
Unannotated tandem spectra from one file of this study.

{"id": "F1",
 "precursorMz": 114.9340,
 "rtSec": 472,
 "mz": [114.934, 97.931, 99.926],
 "int": [100, 18, 4]}

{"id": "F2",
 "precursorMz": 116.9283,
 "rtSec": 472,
 "mz": [116.929, 99.926, 100.926],
 "int": [100, 19, 1]}

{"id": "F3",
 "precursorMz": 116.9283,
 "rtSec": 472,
 "mz": [116.928, 99.926, 100.926],
 "int": [100, 19, 1]}

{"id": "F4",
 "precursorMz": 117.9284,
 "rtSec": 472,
 "mz": [117.928, 100.926, 101.924],
 "int": [100, 18, 2]}

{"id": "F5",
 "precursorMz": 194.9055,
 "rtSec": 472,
 "mz": [194.905, 176.895, 130.992, 116.928],
 "int": [100, 30, 3, 2]}

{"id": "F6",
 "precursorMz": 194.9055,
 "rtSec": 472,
 "mz": [194.906, 130.992, 176.895],
 "int": [100, 39, 25]}

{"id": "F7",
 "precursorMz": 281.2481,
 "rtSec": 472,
 "mz": [281.248, 280.983],
 "int": [100, 5]}

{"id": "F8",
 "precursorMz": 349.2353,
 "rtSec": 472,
 "mz": [349.236, 281.248, 305.284],
 "int": [100, 99, 5]}

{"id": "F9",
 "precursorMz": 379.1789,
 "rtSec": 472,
 "mz": [379.179, 114.934, 97.931, 113.926],
 "int": [100, 28, 18, 11]}

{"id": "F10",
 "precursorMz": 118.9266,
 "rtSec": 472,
 "mz": [118.925, 101.924],
 "int": [100, 9]}

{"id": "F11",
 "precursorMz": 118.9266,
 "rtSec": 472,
 "mz": [118.925, 101.924],
 "int": [100, 10]}

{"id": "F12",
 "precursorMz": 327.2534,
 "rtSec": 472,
 "mz": [309.243, 185.118, 171.103, 242.986, 155.144, 213.149, 199.134, 281.248, 299.258, 327.256],
 "int": [100, 88, 71, 8, 8, 8, 7, 6, 6, 6]}

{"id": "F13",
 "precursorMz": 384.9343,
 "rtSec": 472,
 "mz": [112.986, 248.960],
 "int": [100, 30]}

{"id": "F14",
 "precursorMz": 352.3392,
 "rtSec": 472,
 "mz": [329.323, 352.340, 93.037, 91.057, 75.026, 77.042, 73.047, 59.031, 105.073],
 "int": [100, 73, 38, 28, 24, 19, 17, 15, 12]}

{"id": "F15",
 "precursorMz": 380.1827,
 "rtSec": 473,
 "mz": [380.183, 114.934, 97.931, 113.926],
 "int": [100, 25, 16, 10]}

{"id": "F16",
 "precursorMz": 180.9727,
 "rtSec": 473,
 "mz": [112.986],
 "int": [100]}

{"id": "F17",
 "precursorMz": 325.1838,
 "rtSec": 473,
 "mz": [116.928, 115.921, 117.929, 281.248, 114.934, 194.906, 325.184, 118.927, 113.926, 248.960, 118.924, 316.947, 282.252],
 "int": [100, 53, 12, 11, 5, 4, 3, 3, 3, 3, 3, 2, 2]}

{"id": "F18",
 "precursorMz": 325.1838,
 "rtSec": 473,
 "mz": [325.184, 183.012, 304.983],
 "int": [100, 5, 3]}

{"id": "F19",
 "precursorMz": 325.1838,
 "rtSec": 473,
 "mz": [325.184, 304.983, 183.012],
 "int": [100, 7, 5]}

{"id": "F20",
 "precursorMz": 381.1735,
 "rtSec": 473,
 "mz": [381.174, 116.929, 99.926, 115.921],
 "int": [100, 33, 21, 13]}

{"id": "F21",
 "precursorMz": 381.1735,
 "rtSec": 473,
 "mz": [381.174, 116.928, 99.926, 115.921],
 "int": [100, 27, 17, 11]}

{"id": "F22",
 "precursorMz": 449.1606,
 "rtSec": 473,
 "mz": [381.174, 116.928, 99.926, 115.921, 449.160, 144.923],
 "int": [100, 22, 15, 11, 3, 2]}

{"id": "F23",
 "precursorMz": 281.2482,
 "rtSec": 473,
 "mz": [281.248, 280.983],
 "int": [100, 3]}

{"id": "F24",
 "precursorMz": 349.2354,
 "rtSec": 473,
 "mz": [349.236, 281.249, 305.285],
 "int": [100, 98, 6]}

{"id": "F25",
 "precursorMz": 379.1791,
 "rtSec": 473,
 "mz": [379.180, 114.934, 97.931, 113.926],
 "int": [100, 26, 16, 11]}

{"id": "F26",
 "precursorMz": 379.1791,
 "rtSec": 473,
 "mz": [379.179, 114.934, 97.931, 113.926],
 "int": [100, 23, 14, 9]}

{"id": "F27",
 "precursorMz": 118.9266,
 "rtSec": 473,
 "mz": [118.925, 101.924],
 "int": [100, 9]}

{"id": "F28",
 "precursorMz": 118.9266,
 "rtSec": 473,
 "mz": [118.925, 101.924],
 "int": [100, 9]}

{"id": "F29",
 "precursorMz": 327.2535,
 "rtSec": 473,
 "mz": [309.243, 185.118, 171.103, 155.144, 242.986, 213.149, 299.258, 281.248, 199.134],
 "int": [100, 90, 75, 9, 8, 6, 6, 6, 6]}

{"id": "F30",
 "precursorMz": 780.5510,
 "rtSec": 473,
 "mz": [780.552, 721.478, 146.982, 597.485, 575.503, 121.101, 135.117, 109.101],
 "int": [100, 19, 13, 9, 2, 1, 1, 1]}

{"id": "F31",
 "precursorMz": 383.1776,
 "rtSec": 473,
 "mz": [383.177, 118.926, 117.929, 116.929, 101.924, 99.926, 100.926, 115.921, 117.919, 116.920],
 "int": [100, 9, 8, 8, 6, 6, 6, 4, 4, 3]}

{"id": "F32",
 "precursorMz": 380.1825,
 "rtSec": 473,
 "mz": [116.928, 115.921, 117.929, 114.934, 325.184, 118.927, 113.926, 248.960, 118.924, 316.947, 327.254],
 "int": [100, 53, 12, 5, 3, 3, 3, 3, 3, 2, 2]}

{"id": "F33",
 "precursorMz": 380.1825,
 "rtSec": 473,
 "mz": [380.183, 114.934, 97.931, 113.926, 116.928, 99.926],
 "int": [100, 24, 16, 10, 2, 2]}

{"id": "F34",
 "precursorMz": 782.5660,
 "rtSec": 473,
 "mz": [782.567, 723.493, 146.982, 599.500, 577.519, 109.101, 714.912, 121.101],
 "int": [100, 18, 13, 8, 2, 1, 1, 1]}

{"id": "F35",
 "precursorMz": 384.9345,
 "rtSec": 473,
 "mz": [381.174, 116.928, 115.921, 382.176, 117.929, 379.179, 114.934, 383.178, 194.906, 325.184, 118.927, 113.926, 248.960],
 "int": [100, 76, 40, 31, 9, 5, 4, 4, 3, 2, 2, 2, 2]}

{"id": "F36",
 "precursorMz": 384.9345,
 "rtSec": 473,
 "mz": [112.986, 248.960, 180.973],
 "int": [100, 31, 21]}

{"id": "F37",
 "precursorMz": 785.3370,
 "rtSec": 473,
 "mz": [381.174, 785.338, 116.929, 99.926, 115.921],
 "int": [100, 29, 27, 17, 12]}

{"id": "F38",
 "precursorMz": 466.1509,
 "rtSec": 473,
 "mz": [381.174, 382.176, 134.895, 379.179, 383.177, 136.891, 466.151],
 "int": [100, 32, 8, 5, 4, 3, 3]}

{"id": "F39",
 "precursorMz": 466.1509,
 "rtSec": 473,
 "mz": [381.174, 466.151, 116.928, 99.926, 115.921],
 "int": [100, 44, 30, 20, 13]}

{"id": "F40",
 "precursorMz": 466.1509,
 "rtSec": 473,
 "mz": [381.174, 466.152, 116.929, 99.926, 115.921],
 "int": [100, 46, 27, 17, 11]}

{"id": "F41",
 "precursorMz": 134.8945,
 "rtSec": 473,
 "mz": [134.895, 99.926, 117.918],
 "int": [100, 2, 1]}

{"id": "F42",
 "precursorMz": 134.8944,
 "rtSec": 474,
 "mz": [134.895, 99.926],
 "int": [100, 2]}

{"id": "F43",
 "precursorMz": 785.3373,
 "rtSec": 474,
 "mz": [785.337],
 "int": [100]}

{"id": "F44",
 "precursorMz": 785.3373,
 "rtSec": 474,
 "mz": [381.174, 785.338, 116.928, 99.926, 115.920],
 "int": [100, 29, 29, 18, 12]}

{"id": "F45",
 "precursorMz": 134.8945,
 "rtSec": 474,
 "mz": [134.895, 132.900],
 "int": [100, 5]}

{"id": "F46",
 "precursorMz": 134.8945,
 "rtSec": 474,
 "mz": [134.895, 99.926, 117.918],
 "int": [100, 2, 1]}

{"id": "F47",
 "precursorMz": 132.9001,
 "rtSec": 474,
 "mz": [115.921, 132.900],
 "int": [100, 29]}

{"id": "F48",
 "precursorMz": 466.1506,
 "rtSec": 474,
 "mz": [381.174, 466.151, 116.929, 99.926, 115.921],
 "int": [100, 39, 31, 19, 13]}

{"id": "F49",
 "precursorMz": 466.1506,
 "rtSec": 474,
 "mz": [381.174, 466.151, 116.928, 99.926, 115.921],
 "int": [100, 46, 28, 18, 11]}

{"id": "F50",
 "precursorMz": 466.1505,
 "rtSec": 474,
 "mz": [381.174, 466.151, 116.928, 99.926, 115.921],
 "int": [100, 41, 31, 20, 13]}

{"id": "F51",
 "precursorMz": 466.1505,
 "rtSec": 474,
 "mz": [381.173, 466.151, 116.928, 99.926, 115.921],
 "int": [100, 47, 25, 17, 12]}

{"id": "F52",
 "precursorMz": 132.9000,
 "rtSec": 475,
 "mz": [116.928, 115.921, 99.926, 112.986, 117.929, 100.934, 114.934, 113.926, 129.976, 118.927, 118.924, 117.919, 100.926],
 "int": [100, 91, 19, 18, 11, 10, 5, 5, 3, 3, 3, 3, 2]}

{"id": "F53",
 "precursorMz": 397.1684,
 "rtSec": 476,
 "mz": [397.168, 395.174],
 "int": [100, 4]}

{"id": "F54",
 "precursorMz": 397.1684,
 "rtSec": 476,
 "mz": [397.169, 115.921, 99.926, 116.929, 279.233, 380.166, 365.177],
 "int": [100, 37, 7, 3, 2, 2, 1]}

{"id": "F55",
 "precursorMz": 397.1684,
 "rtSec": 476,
 "mz": [397.169, 115.921, 99.926, 116.928, 279.233],
 "int": [100, 35, 6, 3, 2]}

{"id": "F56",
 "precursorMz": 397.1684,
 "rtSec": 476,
 "mz": [397.169, 115.921, 99.926],
 "int": [100, 32, 6]}

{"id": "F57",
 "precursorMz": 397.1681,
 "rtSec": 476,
 "mz": [397.168, 115.921, 99.926, 116.928, 279.232, 380.165, 365.176],
 "int": [100, 34, 7, 3, 2, 1, 1]}

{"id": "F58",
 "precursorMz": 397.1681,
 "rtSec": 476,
 "mz": [397.169, 115.921, 99.926, 116.928, 279.233],
 "int": [100, 37, 7, 3, 2]}

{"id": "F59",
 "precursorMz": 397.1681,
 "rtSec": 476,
 "mz": [397.169, 115.921, 99.926],
 "int": [100, 33, 6]}

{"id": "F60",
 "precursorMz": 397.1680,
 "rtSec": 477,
 "mz": [397.168, 115.921, 99.926, 116.928, 279.232, 380.166],
 "int": [100, 37, 7, 3, 2, 1]}

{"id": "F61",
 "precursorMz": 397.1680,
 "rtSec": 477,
 "mz": [397.168, 115.921, 99.926, 116.928, 279.232, 380.165],
 "int": [100, 36, 7, 3, 2, 1]}

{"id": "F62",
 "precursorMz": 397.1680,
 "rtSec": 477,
 "mz": [397.169, 115.921, 99.926],
 "int": [100, 31, 5]}

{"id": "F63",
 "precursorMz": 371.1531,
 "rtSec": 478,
 "mz": [115.921, 116.929, 112.986, 144.923, 99.926, 134.895, 117.929, 146.966, 100.934, 113.926, 114.934, 129.976, 132.924, 248.960],
 "int": [100, 92, 29, 21, 20, 11, 11, 10, 10, 5, 5, 4, 4, 4]}

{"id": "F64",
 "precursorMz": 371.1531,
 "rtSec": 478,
 "mz": [371.152, 115.921],
 "int": [100, 33]}

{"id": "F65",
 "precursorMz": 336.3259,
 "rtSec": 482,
 "mz": [336.326, 319.299, 301.289, 95.086, 81.070, 83.085, 69.070, 109.101, 97.101],
 "int": [100, 74, 22, 21, 21, 18, 16, 15, 15]}

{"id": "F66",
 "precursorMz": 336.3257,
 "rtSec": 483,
 "mz": [336.326, 319.299, 95.086, 301.289, 81.070, 83.086, 69.070, 109.101, 97.101],
 "int": [100, 71, 23, 22, 21, 18, 17, 15, 15]}

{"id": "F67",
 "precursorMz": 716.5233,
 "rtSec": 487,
 "mz": [716.523],
 "int": [100]}

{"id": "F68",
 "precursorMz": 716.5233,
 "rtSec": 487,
 "mz": [281.248, 716.524, 255.233, 452.278, 140.012, 78.959, 196.038, 253.217],
 "int": [100, 88, 35, 4, 4, 3, 2, 2]}

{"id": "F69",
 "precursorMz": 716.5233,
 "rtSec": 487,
 "mz": [281.249, 716.524, 255.233, 452.278, 140.012, 253.217, 78.959, 196.038],
 "int": [100, 90, 34, 4, 4, 3, 3, 2]}

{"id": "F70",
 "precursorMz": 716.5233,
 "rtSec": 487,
 "mz": [281.248, 716.524, 255.233, 452.278, 140.011, 253.217, 78.959],
 "int": [100, 84, 35, 4, 4, 4, 3]}

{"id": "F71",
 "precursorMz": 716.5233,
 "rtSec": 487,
 "mz": [281.248, 716.524, 255.233],
 "int": [100, 89, 36]}

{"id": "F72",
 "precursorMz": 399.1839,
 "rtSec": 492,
 "mz": [399.184, 115.921, 99.926, 116.928, 382.181, 367.192],
 "int": [100, 33, 6, 2, 1, 1]}

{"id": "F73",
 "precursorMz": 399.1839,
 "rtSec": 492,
 "mz": [399.184, 115.921],
 "int": [100, 29]}

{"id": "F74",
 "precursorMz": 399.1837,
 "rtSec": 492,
 "mz": [399.184, 115.921, 99.926, 116.928, 382.181, 367.192],
 "int": [100, 34, 6, 2, 1, 1]}

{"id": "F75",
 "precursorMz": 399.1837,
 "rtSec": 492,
 "mz": [399.184, 115.921],
 "int": [100, 29]}

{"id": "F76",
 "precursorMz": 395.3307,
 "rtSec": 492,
 "mz": [395.330, 69.070, 83.085, 125.133, 377.320, 311.237, 57.070, 251.179],
 "int": [100, 61, 20, 19, 18, 15, 12, 11]}

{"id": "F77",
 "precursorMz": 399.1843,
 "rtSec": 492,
 "mz": [383.190, 115.921, 116.928, 384.192, 134.895, 116.921, 136.892, 117.929, 399.184, 325.184, 381.195, 385.194, 113.926, 114.934],
 "int": [100, 71, 60, 31, 25, 8, 8, 7, 6, 5, 5, 4, 4, 3]}

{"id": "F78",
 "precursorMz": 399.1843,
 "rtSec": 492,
 "mz": [399.185, 115.921, 99.926, 116.929, 382.181, 367.193],
 "int": [100, 35, 6, 2, 1, 1]}

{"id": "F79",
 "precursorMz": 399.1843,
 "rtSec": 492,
 "mz": [399.185, 115.921],
 "int": [100, 21]}

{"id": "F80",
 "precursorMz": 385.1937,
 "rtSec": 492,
 "mz": [383.190, 115.921, 116.928, 134.895, 116.921, 136.892, 117.929, 381.195, 385.194, 113.926, 114.934, 135.895],
 "int": [100, 71, 60, 25, 8, 8, 7, 5, 4, 4, 3, 3]}

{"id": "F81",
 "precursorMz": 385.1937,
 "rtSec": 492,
 "mz": [385.193, 118.926, 117.929, 116.929, 101.924, 99.926, 100.926, 115.921, 117.919, 116.921, 112.986, 373.193, 341.203, 355.182],
 "int": [100, 10, 9, 8, 7, 7, 6, 4, 4, 3, 2, 1, 1, 1]}

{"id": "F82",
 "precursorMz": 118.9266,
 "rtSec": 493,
 "mz": [118.926, 101.924],
 "int": [100, 13]}

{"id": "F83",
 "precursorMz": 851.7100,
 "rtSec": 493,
 "mz": [851.710, 752.520, 753.524, 782.567, 771.646, 743.616, 754.528, 780.551, 772.650, 783.571, 744.619],
 "int": [100, 34, 15, 6, 5, 5, 4, 3, 3, 3, 3]}

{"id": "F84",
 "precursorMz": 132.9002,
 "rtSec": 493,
 "mz": [115.921, 132.900],
 "int": [100, 45]}

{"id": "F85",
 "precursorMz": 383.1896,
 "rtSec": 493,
 "mz": [383.190, 116.929, 99.926, 115.921, 371.190, 353.179, 253.254, 339.200],
 "int": [100, 38, 25, 15, 1, 1, 1, 1]}

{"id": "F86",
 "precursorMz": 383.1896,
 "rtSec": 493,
 "mz": [383.190, 116.929, 99.926, 115.921, 371.190],
 "int": [100, 30, 19, 12, 1]}

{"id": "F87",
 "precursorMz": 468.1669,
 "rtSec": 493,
 "mz": [383.190, 115.921, 116.928, 384.192, 134.895, 116.921, 136.892, 117.929, 399.184, 468.167, 325.184, 381.195, 385.194, 113.926],
 "int": [100, 71, 60, 31, 25, 8, 8, 7, 6, 6, 5, 5, 4, 4]}

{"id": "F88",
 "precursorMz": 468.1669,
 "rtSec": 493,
 "mz": [383.190, 468.167, 116.929, 99.926, 115.921],
 "int": [100, 44, 31, 19, 13]}

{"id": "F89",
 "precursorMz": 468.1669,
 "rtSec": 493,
 "mz": [383.190, 468.167, 116.929, 99.926, 115.921],
 "int": [100, 50, 25, 15, 11]}

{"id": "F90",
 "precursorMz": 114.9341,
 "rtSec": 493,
 "mz": [113.926, 114.934],
 "int": [100, 87]}

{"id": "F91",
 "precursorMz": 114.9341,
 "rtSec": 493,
 "mz": [114.934, 97.931, 99.926],
 "int": [100, 18, 7]}
